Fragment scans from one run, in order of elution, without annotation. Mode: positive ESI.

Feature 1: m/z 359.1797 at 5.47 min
>25%: 168.096,182.076,196.092,214.103,281.089,283.178 | <25%: 128.028,154.081,186.086,187.139,195.087,197.095,197.123,200.087,202.081,202.128,248.103,251.078,299.100,309.085,327.095,356.185

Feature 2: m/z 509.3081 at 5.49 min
>25%: 194.113,307.199,509.306 | <25%: 212.122,229.150,230.134,233.124,248.144,263.136,263.172,277.187,279.204,308.202,311.194,316.152,422.264,434.264,492.283,506.234,506.283,507.281,507.316

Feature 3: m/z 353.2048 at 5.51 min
>25%: 150.122,175.118,177.133,194.113,221.124,223.140,235.139,245.197,289.188,291.204,307.199,335.195,353.205 | <25%: 133.070,138.049,148.106,160.107,193.129,206.113,233.125,247.141,261.193

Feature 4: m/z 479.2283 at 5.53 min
>25%: 263.078,291.073,309.084,420.155,479.229 | <25%: 194.112,229.150,264.081,272.172,281.090,292.076,308.101,317.148,318.178,318.215,322.210,345.143,374.149,376.163,421.157,476.237,477.306

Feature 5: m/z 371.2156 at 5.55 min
>25%: 194.112 | <25%: 126.122,138.049,154.153,188.065,195.116,211.176,212.123,214.139,216.118,221.123,222.107,225.098,225.192,227.171,240.119,257.182,278.087,282.182,329.158,351.168,369.179

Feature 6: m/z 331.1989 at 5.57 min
>25%: 188.138,234.145 | <25%: 120.075,132.075,146.090,178.080,189.142,235.148,236.150,265.167,311.173

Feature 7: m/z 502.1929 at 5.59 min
>25%: 327.143 | <25%: 183.144,194.113,214.056,225.155,232.114,242.052,259.079,260.064,309.133,328.146,329.151,339.189,342.236,368.195,371.159,420.248,468.270,498.260,499.238,500.238,500.275

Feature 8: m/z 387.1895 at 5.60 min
>25%: 120.075,182.091,209.102,228.098,236.124,241.187,255.109,323.173,369.179,387.190 | <25%: 128.101,190.118,210.109,215.078,223.116,224.123,227.171,233.160,256.113,279.183,325.188,341.184

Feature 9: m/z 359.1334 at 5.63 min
>25%: 198.061,214.057,341.122 | <25%: 154.081,168.060,182.076,197.053,199.065,214.081,215.060,232.067,241.068,242.052,260.063,267.120,295.116,295.141,296.123,298.067,313.127,339.168,342.125

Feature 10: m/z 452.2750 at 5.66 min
>25%: 452.275 | <25%: 175.117,176.102,179.112,180.096,193.128,194.113,221.124,230.134,239.135,291.167,293.183,294.130,307.199,320.194,321.197,334.210,338.205,339.189,353.206,406.269,450.255

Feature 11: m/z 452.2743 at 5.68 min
>25%: 452.275 | <25%: 162.086,176.102,180.097,193.128,194.113,221.124,227.171,230.134,275.173,289.188,291.168,293.183,320.195,321.198,334.210,339.189,353.205,365.241,406.270,434.264,450.258

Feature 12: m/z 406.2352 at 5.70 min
>25%: 173.123,279.131,318.179 | <25%: 136.056,160.094,183.107,194.112,201.118,206.116,212.123,215.077,221.124,228.098,237.120,246.110,269.126,283.177,285.157,319.181,325.189,327.168,403.165

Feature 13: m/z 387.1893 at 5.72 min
>25%: 120.075,184.070,194.112,211.118,221.124,257.125,279.182,323.173,325.188,341.183,369.179,387.190 | <25%: 150.122,209.102,228.118,233.161,239.135,280.185,295.177,296.161,324.175,370.182

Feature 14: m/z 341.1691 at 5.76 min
>25%: 166.080,175.117,182.076,221.124 | <25%: 140.065,154.081,164.065,166.045,180.097,183.083,184.128,186.144,188.066,211.094,223.139,227.113,251.135,265.094,266.125,293.088,295.177,337.209

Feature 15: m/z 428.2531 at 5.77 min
>25%: 154.080,188.065,194.112,221.124,239.135,267.167,425.206 | <25%: 146.054,152.101,154.117,188.138,214.081,222.127,269.183,281.147,283.199,285.193,290.114,331.199,339.189,362.136,410.242

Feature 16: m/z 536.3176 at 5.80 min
>25%: 188.159,237.119,265.115,267.131,285.141,295.126,303.152 | <25%: 159.107,204.082,238.122,239.134,247.104,249.119,251.135,266.118,268.134,277.115,286.145,304.155,313.137,452.275,482.285

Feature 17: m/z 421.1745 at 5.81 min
>25%: 182.091,228.097,313.167,357.158,358.161,359.173,375.169,403.164 | <25%: 194.091,209.102,210.087,210.110,229.100,229.166,230.134,237.098,240.098,314.171,329.162,330.146,385.153,404.167

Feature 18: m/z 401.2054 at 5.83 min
>25%: 228.098,255.109,318.179,401.206 | <25%: 121.059,175.117,182.091,194.113,200.102,209.103,210.107,221.124,237.131,241.187,246.129,256.113,273.120,319.182,320.195,334.210,385.175,387.190

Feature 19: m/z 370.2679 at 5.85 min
>25%: 169.128,174.143,194.112,209.123,212.123,228.098,274.104 | <25%: 165.061,173.123,180.096,182.112,196.092,207.109,208.164,210.086,211.084,223.139,257.125,295.141,295.173,327.179,339.168

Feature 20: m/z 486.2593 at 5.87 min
>25%: 331.174,486.260 | <25%: 183.144,194.113,211.139,217.129,228.097,234.120,303.179,320.195,321.197,332.177,338.205,359.170,360.173,368.195,373.174,377.180,440.254,444.259,468.249,484.244

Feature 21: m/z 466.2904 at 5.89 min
>25%: 466.291 | <25%: 175.117,193.129,221.124,239.135,290.115,304.209,307.199,320.195,321.198,327.143,334.210,335.213,338.206,352.222,353.205,354.208,355.163,367.222,384.190,420.285,464.273

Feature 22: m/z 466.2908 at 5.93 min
>25%: 466.291 | <25%: 175.118,193.129,221.124,232.108,239.135,242.052,304.209,307.199,320.195,321.199,327.143,334.210,335.213,338.205,352.221,353.206,355.164,367.221,384.191,420.285,464.255

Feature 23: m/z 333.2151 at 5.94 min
>25%: 174.122,220.129 | <25%: 120.075,132.075,136.056,140.137,175.126,177.097,178.081,183.087,184.071,187.117,188.065,221.132,232.107,244.107,263.078,272.105,273.107,290.115,291.118,315.183

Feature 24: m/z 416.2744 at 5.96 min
>25%: 174.143,183.108,188.160,197.124,201.119,215.135 | <25%: 129.060,156.096,170.112,184.109,188.040,198.124,202.121,216.138,242.150,258.130,273.131,285.141,287.230,371.216,399.211,400.215

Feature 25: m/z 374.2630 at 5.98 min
>25%: 198.061,214.056,242.052,355.138 | <25%: 159.107,171.144,174.143,197.053,199.064,209.103,215.060,215.113,232.067,241.068,243.057,255.109,259.079,260.063,309.132,310.138,327.143,356.141

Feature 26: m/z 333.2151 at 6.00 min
>25%: 174.122,220.129 | <25%: 120.076,130.059,132.075,136.056,140.137,148.106,175.125,176.102,177.097,182.091,191.112,192.060,194.113,209.102,221.132,244.093,259.083,265.094,291.203,315.183

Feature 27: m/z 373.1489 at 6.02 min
>25%: 198.061,214.057,355.138 | <25%: 159.107,174.143,196.092,197.054,199.065,210.087,215.060,223.140,232.068,241.068,242.052,243.058,260.063,309.132,310.139,312.083,327.143,356.141,371.195

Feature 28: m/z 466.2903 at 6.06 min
>25%: 327.143,334.210,466.291 | <25%: 175.117,176.102,193.129,194.113,221.124,242.052,260.063,261.193,289.188,307.199,328.146,335.212,345.154,353.205,379.259,420.285,447.212,448.280,464.254

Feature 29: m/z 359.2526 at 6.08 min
>25%: 200.160 | <25%: 136.070,144.096,154.154,155.157,198.145,201.163,204.133,210.110,235.083,250.140

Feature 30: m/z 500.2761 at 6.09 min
>25%: 500.276 | <25%: 193.129,210.086,221.124,227.114,228.097,230.135,255.109,323.173,334.210,340.221,341.183,352.221,353.206,368.195,369.198,386.206,387.190,388.193,413.242,454.270,498.260

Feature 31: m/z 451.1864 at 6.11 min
>25%: 222.144,232.108,448.280 | <25%: 120.075,162.086,170.091,183.108,184.107,194.113,201.119,228.098,233.112,261.156,262.095,275.173,291.168,293.183,297.152,335.195,433.176,434.264,449.282

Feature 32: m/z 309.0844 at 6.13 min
>25%: 263.078 | <25%: 180.075,205.071,206.079,207.086,208.071,217.072,221.067,232.059,233.066,234.074,235.082,236.066,236.085,264.081,265.084

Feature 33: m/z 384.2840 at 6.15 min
>25%: 169.128,173.123,188.159 | <25%: 128.101,154.153,156.075,165.060,170.131,174.124,174.143,183.144,185.160,188.065,189.163,190.081,190.154,197.124,220.129,221.125,279.131,287.229,381.180

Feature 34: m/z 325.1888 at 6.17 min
>25%: 211.118,279.183,325.189 | <25%: 133.070,166.081,182.091,193.092,194.092,194.112,195.099,196.105,209.103,210.110,212.121,221.124,222.111,223.118,237.134,249.156,267.167,280.186,323.173

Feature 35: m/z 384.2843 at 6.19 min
>25%: 169.128,188.159 | <25%: 132.096,154.153,170.131,173.123,185.160,188.066,189.163,197.124,213.155,221.124,228.098,273.132,273.156,274.105,279.132,287.230,341.194

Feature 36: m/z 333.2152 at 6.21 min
>25%: 174.122,188.138,220.129,234.145 | <25%: 120.075,131.043,132.075,140.137,146.091,175.125,178.081,189.142,221.132,235.148,236.150,281.147

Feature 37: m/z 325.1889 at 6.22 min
>25%: 210.110,211.118,325.189 | <25%: 120.075,166.080,170.114,180.096,181.165,182.091,194.092,195.099,209.103,212.122,221.067,222.071,235.083,237.134,238.070,256.130,263.078,279.183,323.173

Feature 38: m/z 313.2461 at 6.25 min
>25%: 154.153,200.160 | <25%: 154.080,154.118,155.157,168.096,174.086,182.090,184.107,194.091,201.163,202.166,207.085,210.088,210.108,212.137,263.078,264.081,285.192

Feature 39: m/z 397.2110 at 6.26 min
>25%: 204.134,232.108,250.140,299.230 | <25%: 136.070,138.122,140.137,147.038,154.153,165.049,170.091,188.138,188.159,200.160,205.136,233.112,237.192,238.195,251.143,253.224,285.214,300.234

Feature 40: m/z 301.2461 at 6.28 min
>25%: 154.153,200.160,223.103,224.107 | <25%: 138.086,139.089,140.137,152.102,155.156,184.107,185.108,186.144,201.163,210.086,212.102,225.111,229.129,241.114,242.117,245.115,298.177,299.181

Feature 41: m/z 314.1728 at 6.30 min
>25%: 180.076,194.092,240.098 | <25%: 154.081,154.154,167.079,174.122,181.081,182.091,184.107,193.083,195.096,196.106,200.160,212.102,213.105,220.129,222.087,241.101,311.152,312.156,312.193

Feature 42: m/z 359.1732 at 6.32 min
>25%: 195.099,248.103,359.174 | <25%: 154.153,194.091,196.103,200.160,209.103,210.110,211.118,222.111,223.118,224.125,227.089,235.083,242.150,249.106,268.118,295.141,313.167,356.220,357.196

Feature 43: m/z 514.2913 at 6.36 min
>25%: 514.292 | <25%: 121.059,171.144,175.117,193.128,194.112,227.113,255.109,288.204,334.210,355.199,367.220,368.195,369.183,376.259,386.207,401.206,402.208,403.165,468.286,511.289,512.277

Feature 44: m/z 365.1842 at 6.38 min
>25%: 200.160,222.123,248.103,268.130,362.174 | <25%: 136.056,154.153,188.065,192.097,204.097,208.128,215.150,219.145,223.125,226.139,249.107,260.063,269.133,295.126,323.172,363.177,363.204

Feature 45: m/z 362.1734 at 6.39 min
>25%: 200.159,222.123,248.104,268.130,362.174 | <25%: 154.153,166.081,194.113,195.099,204.133,207.107,215.149,226.139,249.107,258.109,260.063,269.133,271.141,292.107,297.132,359.174,359.229

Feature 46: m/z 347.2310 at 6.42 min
>25%: 188.138,234.145 | <25%: 120.075,132.075,146.091,154.153,178.081,189.142,191.113,232.108,235.148,236.151

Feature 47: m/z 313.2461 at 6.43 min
>25%: 154.153,200.160 | <25%: 144.096,155.157,172.164,198.123,199.126,201.163,202.166

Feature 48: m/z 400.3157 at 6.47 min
>25%: 174.143,188.138,199.176,234.145 | <25%: 136.070,140.137,175.146,183.144,184.107,185.159,188.159,189.142,200.179,204.133,227.171,232.108,233.112,235.148,256.129,287.230,357.193,397.247

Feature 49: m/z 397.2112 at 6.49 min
>25%: 174.143,188.138,199.175,234.145 | <25%: 140.138,183.144,184.107,185.160,188.159,189.141,204.134,207.108,221.124,235.147,236.124,241.187,250.141,287.114,299.230,394.305,395.235,395.253

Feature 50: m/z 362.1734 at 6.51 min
>25%: 204.097,216.079,248.103,263.077,317.139,362.173 | <25%: 120.075,136.056,156.074,158.090,169.083,172.110,186.086,198.086,200.160,205.100,215.114,217.083,249.106,317.183,359.174,360.179

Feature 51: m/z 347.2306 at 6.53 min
>25%: 188.138,234.145 | <25%: 120.075,132.075,146.090,154.153,178.081,189.141,235.148,236.151

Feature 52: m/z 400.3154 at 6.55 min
>25%: 185.160,188.159,248.103,249.107,396.158,397.162 | <25%: 188.138,189.163,199.176,213.155,232.108,234.145,238.083,240.171,250.110,255.167,263.078,281.089,287.230,309.084,397.247,398.165

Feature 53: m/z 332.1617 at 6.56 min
>25%: 232.108,295.116,332.162 | <25%: 120.075,172.106,174.122,176.100,182.091,184.106,188.138,210.087,214.082,215.151,224.114,233.111,234.116,234.145,252.111,257.089,275.098,296.119,329.220

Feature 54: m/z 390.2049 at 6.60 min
>25%: 242.150,390.205 | <25%: 127.033,146.090,165.060,166.117,178.154,179.076,182.091,192.096,194.113,207.108,210.087,210.110,214.068,228.097,234.145,240.119,243.153,248.161,280.134,345.288

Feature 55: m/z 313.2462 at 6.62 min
>25%: 154.153,200.160 | <25%: 144.096,155.157,168.075,169.083,170.092,180.076,182.091,194.091,196.108,198.123,199.126,201.163,210.087,211.045,212.102,212.196,242.150,248.103,267.074,282.184

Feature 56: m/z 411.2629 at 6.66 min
>25%: 184.107,198.123,409.211,411.263 | <25%: 136.070,138.122,154.153,181.165,182.091,191.113,199.126,208.128,219.108,238.082,251.208,274.119,309.156,313.245,365.256,408.321,409.245,409.324

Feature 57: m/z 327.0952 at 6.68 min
>25%: 226.155 | <25%: 134.053,146.090,162.050,164.101,166.080,176.101,178.154,182.090,194.113,196.107,197.113,204.096,209.066,210.087,212.139,222.108,227.158,284.198,296.162,309.136,325.167

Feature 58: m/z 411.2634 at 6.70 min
>25%: 184.107,411.263 | <25%: 138.122,154.153,185.110,198.123,200.160,219.108,247.104,251.171,251.208,252.211,262.119,297.213,313.246,314.250,365.257,366.261,408.321,409.212,409.247,409.324

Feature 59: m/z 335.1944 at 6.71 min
>25%: 148.106,176.102,221.124,235.140,279.131,307.200,335.194 | <25%: 160.106,165.060,166.117,175.118,178.117,180.097,193.129,194.113,232.108,245.103,246.133,261.098,261.193,265.151,308.203

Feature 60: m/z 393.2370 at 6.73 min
>25%: 178.081,178.118,234.145,322.174 | <25%: 120.075,132.074,149.017,150.122,179.083,188.139,191.114,210.111,232.130,233.124,235.146,236.197,248.104,300.157,323.177,340.184,390.205,390.244

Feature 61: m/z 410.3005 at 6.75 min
>25%: 138.122,154.153,251.208,313.246,410.300 | <25%: 139.125,155.157,166.117,178.117,182.149,184.108,188.159,199.176,200.160,252.212,267.240,268.244,279.204,297.214,298.218,314.249,315.252

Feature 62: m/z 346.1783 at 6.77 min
>25%: 188.139,198.123,234.145,346.178 | <25%: 120.076,131.044,146.055,175.117,184.070,186.087,189.134,194.111,198.087,199.126,200.102,204.132,212.103,232.102,235.147,263.173,290.150,343.237

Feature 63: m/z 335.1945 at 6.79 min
>25%: 174.123,209.066,220.129,307.199 | <25%: 120.075,148.106,165.060,175.124,176.101,180.096,181.072,192.098,193.129,201.051,205.129,221.131,227.077,232.108,237.062,261.193,279.131,335.195

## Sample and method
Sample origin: Aspergillus fumigatus
MS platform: impact II
Study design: Aspergillus fumigatus CBS144.89 was grown in three different media (AF6, YPD and EG:JM). The design compares metabolite profiles across media.
Medium: YPD
Strain: CBS144.89
Study: Aspergillus fumigatus CBS144.89 in different media
Tags: Aspergillus fumigatus, Aspergillus, Aspergillus nidulans FGSC A4
